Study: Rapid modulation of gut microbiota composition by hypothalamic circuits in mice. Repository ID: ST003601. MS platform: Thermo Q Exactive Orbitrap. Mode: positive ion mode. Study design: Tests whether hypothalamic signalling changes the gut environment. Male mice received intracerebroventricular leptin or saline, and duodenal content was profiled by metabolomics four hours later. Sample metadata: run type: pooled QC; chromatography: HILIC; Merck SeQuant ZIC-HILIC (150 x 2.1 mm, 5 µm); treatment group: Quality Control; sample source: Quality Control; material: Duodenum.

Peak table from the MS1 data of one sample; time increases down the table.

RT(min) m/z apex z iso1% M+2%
12.70 74.060 4.6e6 1 3 -
12.70 120.065 2.9e6 - - -
12.70 90.091 2.4e6 - - -
12.76 216.063 2.6e7 1 6 -
12.76 238.045 1.9e6 - - -
12.76 242.115 1.6e6 1 9 -
12.87 81.045 1.8e7 1 5 1
12.92 90.055 6.9e7 - - -
12.92 132.102 6.0e7 - - -
12.92 118.086 2.0e7 - - -
12.92 116.071 1.4e7 1 5 -
12.92 139.119 6.5e6 - - -
12.92 150.058 4.7e6 - - -
12.92 122.084 4.0e6 - - -
12.92 104.071 3.3e6 1 4 -
12.92 124.100 2.3e6 - - -
12.92 86.096 1.7e6 1 5 -
12.97 303.145 3.5e6 1 16 -
13.08 64.016 3.5e6 - - -
13.13 90.055 1.7e7 - - -
13.19 64.016 3.2e6 - - -
13.19 137.046 1.7e6 - - -
13.30 269.160 9.4e6 1 12 -
13.30 100.076 2.0e6 - - -
13.40 132.102 4.7e7 1 6 -
13.40 150.058 5.7e6 - - -
13.40 139.119 4.9e6 - - -
13.40 122.084 3.6e6 - - -
13.40 91.058 1.7e6 1 12 -
13.46 258.096 4.9e6 - - -
13.46 258.099 4.1e6 - - -
13.46 259.108 1.9e6 - - -
13.46 124.999 1.6e6 - - -
13.51 258.110 6.1e8 1 9 1
13.51 83.060 8.9e7 1 0 -
13.51 515.213 3.8e7 1 17 4
13.51 280.092 1.3e7 1 9 1
13.51 537.194 5.5e6 1 19 -
13.51 296.065 1.8e6 1 9 -
13.51 184.073 1.5e6 - - -
